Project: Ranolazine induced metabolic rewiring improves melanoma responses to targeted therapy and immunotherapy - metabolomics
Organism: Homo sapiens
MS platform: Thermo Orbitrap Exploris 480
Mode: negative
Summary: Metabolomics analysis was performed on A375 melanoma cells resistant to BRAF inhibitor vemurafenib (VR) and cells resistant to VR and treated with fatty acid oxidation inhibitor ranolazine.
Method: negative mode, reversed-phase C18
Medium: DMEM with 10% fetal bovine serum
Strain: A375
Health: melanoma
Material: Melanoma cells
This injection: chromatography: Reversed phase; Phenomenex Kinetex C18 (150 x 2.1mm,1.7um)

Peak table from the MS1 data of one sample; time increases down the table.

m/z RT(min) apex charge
115.051 0.04 3.2e5 -
121.030 0.05 2.4e5 -
145.963 0.06 1.8e5 -
68.014 0.06 3.0e5 -
194.906 0.06 2.2e5 -
141.017 0.07 5.1e5 -
115.051 0.08 3.3e5 -
127.001 0.08 2.6e5 -
94.981 0.08 1.3e5 -
134.895 0.09 2.1e5 -
145.963 0.09 2.0e5 -
89.024 0.10 4.6e5 -
121.030 0.11 2.4e5 -
194.906 0.11 2.1e5 -
113.036 0.11 1.7e5 1
96.970 0.11 1.4e5 -
112.986 0.11 1.2e5 -
141.017 0.11 5.5e5 -
94.981 0.11 1.2e5 -
96.960 0.11 8.8e4 -
98.025 0.12 3.0e5 -
87.009 0.14 2.0e5 -
115.040 0.15 2.0e5 -
116.035 0.15 9.7e4 -
121.030 0.15 2.4e5 -
129.056 0.15 2.1e5 -
134.895 0.15 1.4e5 -
96.960 0.16 8.8e4 -
201.026 0.16 3.1e5 -
115.040 0.16 2.2e5 -
96.970 0.17 1.4e5 -
74.025 0.17 3.6e5 -
87.009 0.19 2.1e5 -
145.963 0.20 1.9e5 -
97.041 0.20 1.9e5 -
157.087 0.20 1.6e5 -
87.045 0.20 1.2e5 -
115.040 0.21 2.3e5 -
89.024 0.21 4.6e5 -
202.987 0.21 4.3e5 1
188.972 0.21 1.3e5 -
103.015 0.21 9.7e4 -
127.001 0.22 2.7e5 -
96.970 0.23 1.3e5 -
143.108 0.23 1.9e5 -
141.017 0.24 4.6e5 -
145.963 0.24 1.7e5 -
121.030 0.25 2.7e5 -
157.087 0.25 1.5e5 -
74.025 0.25 3.6e5 -
97.041 0.26 1.7e5 -
127.001 0.27 2.4e5 -
96.960 0.27 8.5e4 -
162.893 0.27 7.3e4 -
218.006 0.27 5.1e4 -
161.046 0.28 1.3e5 -
89.024 0.29 4.8e5 -
115.040 0.29 2.4e5 -
127.001 0.29 2.8e5 -
121.030 0.29 2.3e5 -
87.009 0.29 2.2e5 1
94.981 0.29 1.1e5 -
141.017 0.30 5.8e5 -
112.986 0.30 1.2e5 -
117.929 0.30 1.2e5 -
127.040 0.30 8.9e4 -
171.103 0.30 1.7e5 -
129.092 0.30 1.2e5 -
96.960 0.31 9.4e4 -
194.906 0.32 2.0e5 -
141.017 0.32 5.3e5 -
68.014 0.32 2.9e5 -
143.108 0.33 2.0e5 -
96.970 0.33 1.4e5 -
115.040 0.34 2.2e5 -
86.025 0.34 2.3e5 -
145.963 0.34 1.9e5 -
98.025 0.36 3.2e5 -
74.025 0.36 3.7e5 -
87.045 0.36 1.4e5 -
89.024 0.37 4.8e5 -
121.030 0.37 2.4e5 -
157.087 0.37 1.6e5 -
127.001 0.38 2.4e5 -
87.009 0.38 2.0e5 1
117.929 0.38 9.8e4 -
116.035 0.39 1.0e5 -
115.040 0.39 2.2e5 -
143.108 0.39 1.9e5 -
157.087 0.39 1.5e5 -
145.963 0.40 2.0e5 -
96.970 0.42 1.3e5 -
89.024 0.42 5.0e5 -
417.322 0.42 1.2e5 1
403.306 0.42 5.1e4 -
885.550 0.43 6.0e5 1
788.545 0.43 2.4e5 1
177.968 0.43 2.0e5 -
766.540 0.43 1.8e5 1
171.103 0.43 1.6e5 -
773.534 0.43 1.6e5 1
722.513 0.43 1.3e5 1
174.955 0.43 1.1e5 -
775.550 0.43 1.1e5 1
760.512 0.43 1.1e5 1
786.529 0.43 1.1e5 1
883.534 0.43 1.0e5 1
742.540 0.43 9.5e4 1
746.513 0.43 8.7e4 -
750.546 0.43 8.3e4 1
861.550 0.43 8.2e4 1
764.524 0.43 8.1e4 1
834.529 0.43 7.4e4 -
835.533 0.43 7.0e4 -
836.544 0.43 6.6e4 1
810.529 0.43 5.7e4 1
745.503 0.43 5.1e4 -
176.970 0.43 6.6e4 -
236.977 0.44 5.5e4 -
129.092 0.46 1.2e5 1
89.024 0.47 4.9e5 -
141.017 0.48 6.0e5 -
236.971 0.48 3.5e5 -
194.906 0.48 2.6e5 -
134.895 0.48 2.1e5 -
157.087 0.48 1.8e5 -
220.960 0.48 1.5e5 -
222.956 0.48 6.0e4 -
74.025 0.49 3.6e5 1
94.981 0.49 1.1e5 -
117.929 0.51 1.1e5 -
194.906 0.52 2.3e5 -
96.970 0.52 2.0e5 -
96.960 0.52 1.0e5 -
342.044 0.52 1.6e5 1
87.045 0.52 1.3e5 -
216.854 0.52 1.2e5 -
503.959 0.52 5.3e4 -
419.988 0.53 3.6e5 1
504.943 0.53 1.9e5 -
527.971 0.53 1.7e5 -
240.051 0.53 1.3e5 -
622.927 0.53 9.6e4 1
621.929 0.53 1.3e5 -
598.902 0.53 9.3e4 -
438.914 0.53 6.1e4 -
522.434 0.53 6.0e4 -
432.971 0.53 5.1e4 -
268.937 0.54 4.6e5 -
168.991 0.54 4.2e5 -
488.045 0.54 1.8e5 -
506.055 0.54 6.3e5 1
166.975 0.54 4.7e5 -
74.025 0.54 4.2e5 -
596.087 0.54 2.8e5 1
86.025 0.54 2.6e5 -
418.955 0.54 8.4e4 -
372.948 0.54 6.4e4 -
391.956 0.54 5.8e4 -
290.945 0.54 5.6e4 -
296.999 0.55 6.7e5 1
96.960 0.55 4.1e5 -
113.024 0.55 3.1e5 -
159.528 0.55 2.7e5 -
121.030 0.55 2.6e5 -
742.068 0.55 2.5e5 1
175.025 0.55 2.4e5 -
72.009 0.55 2.0e5 -
101.061 0.55 1.8e5 -
143.071 0.55 1.6e5 -
303.055 0.55 1.6e5 -
418.030 0.55 1.4e5 -
562.906 0.55 1.3e5 1
573.024 0.55 1.1e5 -
407.448 0.55 1.1e5 -
599.900 0.55 7.7e4 -
418.962 0.55 6.8e4 -
215.982 0.55 6.3e4 -
200.994 0.55 5.5e4 -
322.067 0.55 5.1e4 -
91.030 0.55 5.0e4 -
115.040 0.55 2.7e5 -
360.971 0.55 2.5e5 -
99.020 0.55 2.0e5 -
353.004 0.55 1.6e5 -
216.051 0.55 1.3e5 -
127.040 0.55 9.5e4 -
636.995 0.55 8.7e4 -
232.939 0.55 5.9e4 -
394.908 0.55 5.6e4 -
438.935 0.55 5.3e4 -
352.968 0.56 6.7e5 -
377.013 0.56 6.0e5 1
266.900 0.56 6.0e5 -
308.978 0.56 5.0e5 1
613.140 0.56 4.2e5 -
628.057 0.56 3.4e5 -
285.911 0.56 3.2e5 -
443.000 0.56 3.1e5 -
206.968 0.56 2.4e5 -
